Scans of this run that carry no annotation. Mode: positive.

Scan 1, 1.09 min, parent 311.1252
strong (>30%): 216.054
medium (5-30%): 84.960 114.092 188.059 198.043 217.060 234.065

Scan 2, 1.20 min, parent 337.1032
strong (>30%): 181.083
medium (5-30%): 206.095
weak (<5%): 111.081 123.081 127.040 136.077 141.092

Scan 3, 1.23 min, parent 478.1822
strong (>30%): 159.076 176.103
medium (5-30%): 113.072 115.088 151.041 160.081 177.108 303.086

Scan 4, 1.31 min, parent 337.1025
strong (>30%): 184.172
medium (5-30%): 84.096 95.050 95.086 125.061 139.041 296.152 309.669

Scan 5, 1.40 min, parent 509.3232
strong (>30%): 181.086 249.157 283.151
medium (5-30%): 199.096 249.134 250.164
weak (<5%): 284.159

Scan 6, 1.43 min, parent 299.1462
strong (>30%): 299.146
medium (5-30%): 99.045 139.041 251.126 281.141
weak (<5%): 81.071 85.030 86.098 87.045 95.051 97.030 99.082 100.076 107.087 109.066 111.081 116.072 121.066 123.044 123.082 127.077 135.081 137.061 149.098 151.076 153.092 157.136 181.087 193.088 194.054 199.098 225.113 229.158 241.106 255.056 263.131

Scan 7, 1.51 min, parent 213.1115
strong (>30%): 95.049 99.044 107.086 109.065 111.081 123.082 135.080 141.055 149.096 151.075 153.091 169.086 195.101 213.110
medium (5-30%): 79.055 81.070 83.050 84.960 85.030 93.070 95.086 97.065 105.071 121.066 121.103 125.061 125.098 137.060 139.077 155.072 167.036 167.072 167.106 177.091 195.065 197.084

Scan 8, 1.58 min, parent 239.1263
strong (>30%): 95.051 99.044 111.081 139.039 163.078 167.070 239.125
medium (5-30%): 81.071 89.060 95.086 97.066 105.034 109.065 114.092 123.044 123.081 125.060 133.103 135.081 137.060 137.098 139.077 153.091 161.098 165.054 165.093 177.091 179.106 181.050 181.085 183.102 193.086 221.081 221.116 223.096 223.136

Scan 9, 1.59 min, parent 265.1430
strong (>30%): 95.050 105.070 109.065 111.044 119.086 121.065 131.086 135.080 145.101 147.080 157.101 159.080 159.117 161.096 165.091 173.096 173.132 175.075 175.112 187.112 201.127 203.106 211.112 217.122 229.122 247.132
medium (5-30%): 93.070 95.086 113.060 123.080 137.096 139.039 189.091 189.127 193.089 199.111

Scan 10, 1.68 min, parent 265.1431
strong (>30%): 93.070 95.050 95.086 97.065 99.044 105.070 109.065 119.086 121.067 123.046 123.081 125.061 135.082 137.061 139.039 145.103 147.082 149.096 159.117 161.098 165.091 173.096 175.078 175.114 185.057 187.112 189.091 193.088 203.106 207.102 209.082 209.120 231.141 247.137 249.115 249.152

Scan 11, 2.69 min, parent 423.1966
strong (>30%): 167.070 423.192
medium (5-30%): 85.065 95.050 99.044 107.049 109.065 121.101 123.044 123.081 125.096 135.080 137.060 151.075 161.060 163.075 165.091 168.073 181.086 181.122 193.086 227.127 405.185
weak (<5%): 85.029 105.070 107.086 111.080 121.065 125.060 131.049 133.065 149.096 163.111 177.091 219.101 407.201

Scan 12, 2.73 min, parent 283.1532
strong (>30%): 99.044 283.152
medium (5-30%): 81.070 83.050 85.065 93.070 95.050 95.086 97.065 100.048 101.060 107.086 109.065 109.101 111.081 119.086 121.101 123.081 125.060 125.096 135.080 137.096 139.075 145.101 147.080 155.106 161.096 163.112 165.091 183.101 205.122 207.101 247.133 265.143
weak (<5%): 253.085 266.141

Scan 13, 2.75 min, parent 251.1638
strong (>30%): 81.070 85.065 93.070 95.086 99.044 105.070 107.086 109.065 109.101 111.081 119.086 123.081 125.096 133.101 135.080 135.117 145.101 147.117 149.096 151.112 169.122 175.112 193.122 233.153 251.167
medium (5-30%): 95.050 97.065 113.060 121.065 121.101 125.060 131.085 137.096 157.101 193.086 215.143

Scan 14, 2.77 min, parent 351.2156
strong (>30%): 351.220
medium (5-30%): 85.065 93.070 95.050 95.086 97.065 99.044 101.060 107.086 109.065 111.081 119.086 121.101 123.081 125.060 125.096 127.075 133.101 135.080 137.096 139.075 149.096 153.091 165.091 167.106 183.101 189.127 195.101 209.120 218.129 236.139 293.173 315.194 333.172 333.211 335.189

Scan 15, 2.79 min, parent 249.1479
strong (>30%): 123.081 189.127 191.106 231.138 249.151
medium (5-30%): 81.070 85.065 93.070 95.050 95.086 99.044 105.070 107.086 109.065 111.081 119.086 121.065 125.096 131.085 133.101 135.081 145.101 147.117 149.096 151.112 159.080 161.096 163.111 169.122 171.117 173.096 175.111 187.075 189.091 231.102 233.153

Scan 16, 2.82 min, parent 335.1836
strong (>30%): 335.182
medium (5-30%): 109.065 251.125
weak (<5%): 81.071 85.065 93.070 95.050 95.086 97.065 99.044 107.086 111.081 113.060 119.086 121.065 123.081 125.060 125.096 127.039 131.086 133.101 135.080 137.098 145.086 149.096 151.075 151.112 153.091 155.034 161.096 163.112 165.091 167.106 207.138 317.177 319.157

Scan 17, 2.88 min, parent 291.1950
strong (>30%): 81.070 85.065 93.071 95.050 95.086 99.044 105.071 107.086 109.065 109.101 119.086 121.101 123.044 123.081 125.096 127.075 127.112 131.087 133.103 135.080 135.117 137.096 139.039 145.101 147.117 149.096 153.091 155.109 159.119 163.112 165.091 171.117 173.135 189.127 205.125 273.189

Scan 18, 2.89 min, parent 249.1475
strong (>30%): 99.044 105.070 107.086 109.065 133.101 145.101 163.111 191.106 249.151
medium (5-30%): 81.070 85.065 93.070 95.049 95.086 97.065 111.081 119.086 121.065 123.081 125.096 127.076 131.086 135.080 137.096 147.117 149.096 157.101 159.080 161.096 171.116 173.096 175.111 177.054 189.127 231.138 233.153

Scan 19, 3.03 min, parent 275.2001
strong (>30%): 81.070 93.070 95.086 99.044 107.086 109.065 109.101 119.086 121.101 123.081 125.060 125.096 133.101 135.080 135.117 137.098 147.117 149.096 159.117 189.130 199.149 257.194
medium (5-30%): 85.065 95.050 97.065 105.070 107.049 131.086 145.101 151.039 157.101 161.096 171.117 173.135 175.112 175.148

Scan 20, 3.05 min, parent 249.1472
strong (>30%): 249.151
medium (5-30%): 81.071 85.066 93.071 95.051 95.087 99.046 105.071 107.086 109.066 111.082 119.087 121.067 121.103 123.082 125.096 131.087 133.103 135.082 145.103 147.081 147.119 149.096 159.083 161.098 163.114 171.117 173.099 173.135 175.114 187.076 189.091 189.130 191.109 231.138 233.153

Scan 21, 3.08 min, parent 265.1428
strong (>30%): 95.051 99.044 109.065 123.081 205.122 231.141 249.152 265.142
medium (5-30%): 81.070 85.065 93.070 95.086 97.065 105.070 107.086 111.081 119.086 121.065 121.101 125.096 131.086 135.080 145.101 149.096 151.075 159.117 161.096 163.111 167.107 173.096 189.130 191.109 209.117 233.115 247.132 249.116

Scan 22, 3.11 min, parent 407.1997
strong (>30%): 407.202
medium (5-30%): 81.070 83.050 85.065 93.070 95.050 95.086 97.065 99.044 107.086 109.065 111.081 121.101 123.081 125.096 127.076 135.080 149.096 151.075 161.096 165.091 179.070 251.125 389.192 391.209
weak (<5%): 101.060 105.070 109.101 119.087 121.065 137.096 139.075 145.102 147.117 153.091 163.112

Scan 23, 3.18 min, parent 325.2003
strong (>30%): 81.070 93.070 95.050 95.086 97.065 99.044 99.081 105.070 107.086 109.065 109.101 111.081 119.086 121.065 121.101 123.081 125.060 125.096 127.075 127.112 133.065 135.080 137.060 137.096 145.101 149.096 151.075 153.091 163.075 163.111 165.093 181.049 251.161 289.184 307.195 325.204

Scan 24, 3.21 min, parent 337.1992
strong (>30%): 337.198
medium (5-30%): 81.070 85.066 93.070 95.051 95.086 97.065 99.046 101.061 107.087 109.065 111.082 121.101 123.081 125.098 133.101 135.080 137.098 149.096 153.091 169.049 279.161 319.194
weak (<5%): 83.051 105.071 109.102 119.087 121.065 125.060 127.075 137.060 139.075 151.077 163.112 165.091 167.109

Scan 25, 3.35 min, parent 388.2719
strong (>30%): 81.070 83.050 93.071 95.049 95.086 97.065 99.044 101.060 107.086 109.065 109.102 111.081 119.087 121.103 123.044 123.081 125.060 125.096 127.075 127.112 135.080 137.060 143.107 149.096 151.076 153.091 163.111 167.070 175.075 177.054 181.052 209.081 219.105 273.184 291.195 325.200

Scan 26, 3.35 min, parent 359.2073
strong (>30%): 79.055 81.070 83.086 93.070 95.050 95.086 97.065 97.102 99.044 101.060 107.086 109.065 109.101 111.081 119.086 123.081 125.060 125.096 127.075 127.112 133.101 135.081 143.070 147.117 151.112 153.055 155.106 167.070 181.049 209.117 209.156 279.195 295.190 325.200 327.122 359.212

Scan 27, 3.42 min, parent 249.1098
strong (>30%): 249.114
medium (5-30%): 81.070 85.065 93.070 95.050 95.086 99.044 105.070 107.050 107.086 109.065 109.102 111.081 119.086 121.065 121.101 123.081 125.097 131.086 133.101 135.080 145.101 147.117 149.096 151.112 159.081 163.112 169.122 171.117 173.096 175.112 189.091 189.127 191.106 231.138 233.153

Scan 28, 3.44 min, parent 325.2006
strong (>30%): 81.070 83.050 93.070 95.050 95.086 97.065 99.044 105.070 107.086 109.065 109.101 111.081 119.086 121.101 123.080 125.096 127.112 133.101 135.080 137.060 137.096 139.075 145.101 149.096 151.112 153.091 155.106 163.112 165.091 167.107 183.102 267.159 273.153 289.184 309.174 325.204

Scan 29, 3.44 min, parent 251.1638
strong (>30%): 81.070 85.065 93.070 95.050 95.086 99.044 105.070 107.086 109.065 109.101 111.081 119.086 121.101 123.081 125.096 127.112 131.086 133.101 135.080 147.117 149.096 151.112 155.106 175.112 233.153 251.167
medium (5-30%): 83.050 97.065 99.081 113.060 121.065 137.096 145.101 157.101 167.107 193.122

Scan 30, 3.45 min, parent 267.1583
strong (>30%): 81.070 85.065 93.070 95.050 95.086 97.065 99.044 99.081 101.060 105.070 107.086 109.065 109.103 111.081 119.087 121.101 123.081 127.075 133.103 145.101 147.117 149.096 151.112 163.112 167.107 181.122 189.127 191.107 209.117 231.138 233.153 249.148 251.168 267.162
medium (5-30%): 125.096 135.080

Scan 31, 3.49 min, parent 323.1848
strong (>30%): 83.050 93.070 95.050 95.086 99.044 107.086 109.065 123.081 135.080 149.096 323.182
medium (5-30%): 81.070 85.065 97.065 99.081 105.070 109.101 111.082 119.087 121.103 125.060 125.096 127.075 127.112 133.101 137.096 145.101 151.112 153.091 155.106 161.096 163.112 165.091 289.184 305.179 307.195

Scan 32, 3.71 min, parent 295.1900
strong (>30%): 81.070 83.050 85.065 93.070 95.051 95.086 97.066 99.044 99.081 105.071 107.086 109.065 109.103 111.081 119.086 121.101 123.081 125.060 125.096 127.075 133.065 133.101 135.080 137.096 145.103 149.096 151.112 153.091 159.119 167.106 191.106 209.120 259.169 277.184 279.163 295.194

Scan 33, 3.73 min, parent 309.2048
strong (>30%): 99.044 109.065 123.081 127.112 205.122 223.133 291.195 309.209
medium (5-30%): 81.070 83.050 93.070 95.050 95.086 99.081 105.070 107.086 109.101 119.086 121.101 125.096 133.101 135.080 137.096 145.101 149.096 151.112 153.091 155.106 163.112 165.091 187.112 193.122 206.126 224.136 273.189 292.203

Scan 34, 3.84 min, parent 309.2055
strong (>30%): 81.070 85.065 93.070 95.086 99.044 99.081 105.070 107.086 109.065 109.101 111.081 119.086 121.101 123.081 125.096 127.075 127.112 133.101 135.080 137.096 147.117 149.096 151.112 153.091 155.107 163.112 165.127 167.070 167.107 205.122 273.189 275.205 291.200 293.216 309.209
medium (5-30%): 145.101

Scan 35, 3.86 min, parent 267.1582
strong (>30%): 267.157
medium (5-30%): 81.070 83.051 85.065 93.070 95.051 95.086 97.065 99.044 99.082 105.070 107.086 109.065 109.101 111.082 119.086 121.101 123.081 125.096 133.101 135.081 139.075 139.112 145.101 147.117 149.096 149.132 163.112 165.130 167.107 191.106 209.117 231.138 233.154 249.148 251.164

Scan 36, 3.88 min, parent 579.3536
strong (>30%): 579.352
medium (5-30%): 95.050 99.046 107.087 109.065 123.081 125.096 167.073 181.050 191.070 463.267 521.312
weak (<5%): 81.071 85.066 93.070 95.086 97.066 119.087 121.066 121.103 133.103 135.082 137.060 149.098 153.056 153.091 161.059 163.077 165.091 177.057 179.072 184.073 421.263 437.260 465.284 561.342

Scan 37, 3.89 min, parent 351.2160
strong (>30%): 351.214
medium (5-30%): 81.070 85.066 93.070 95.049 95.086 97.065 99.044 99.082 105.070 107.086 109.065 109.101 111.081 119.086 121.066 121.101 123.081 125.096 133.103 135.080 137.098 139.075 145.101 147.117 149.096 151.112 153.091 159.119 161.096 163.111 165.093 167.107 183.102 209.117 333.210

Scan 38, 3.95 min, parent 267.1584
strong (>30%): 81.070 85.065 93.070 95.050 95.086 97.065 99.044 99.081 105.070 107.087 109.065 111.081 119.086 121.101 123.081 125.096 145.101 163.112 167.107 191.107 209.117 231.138 249.152 267.162
medium (5-30%): 109.030 109.102 121.066 133.101 135.080 137.096 147.119 149.096 189.130 205.122 233.154 249.189

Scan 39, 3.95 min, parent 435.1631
strong (>30%): 435.164
medium (5-30%): 93.070 99.044 107.086 109.065 121.065 125.096 149.060 149.098 153.091 167.070 177.055 181.049 208.073 209.080
weak (<5%): 81.070 95.050 95.086 105.071 111.082 119.087 121.101 123.081 125.060 127.075 133.103 135.081 145.101 165.091 167.109 175.112 181.086 183.104 191.071 377.230 417.267

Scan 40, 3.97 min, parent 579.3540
strong (>30%): 579.352
medium (5-30%): 93.070 95.086 99.044 107.086 109.065 123.081 125.096 137.060 167.070 463.267 521.308
weak (<5%): 81.070 85.066 95.050 97.066 97.102 105.071 111.081 119.087 121.066 121.103 133.103 135.082 141.093 149.098 151.077 153.091 165.093 181.049 191.070 337.203 363.222 379.214 437.252 561.346

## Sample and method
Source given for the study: Bike
MS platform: Q Exactive
Study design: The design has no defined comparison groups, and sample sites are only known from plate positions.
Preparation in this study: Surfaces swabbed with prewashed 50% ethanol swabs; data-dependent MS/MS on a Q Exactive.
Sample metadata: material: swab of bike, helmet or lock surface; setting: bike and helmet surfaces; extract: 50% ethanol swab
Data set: Wide MS Course Human Habitat Group 1
Repository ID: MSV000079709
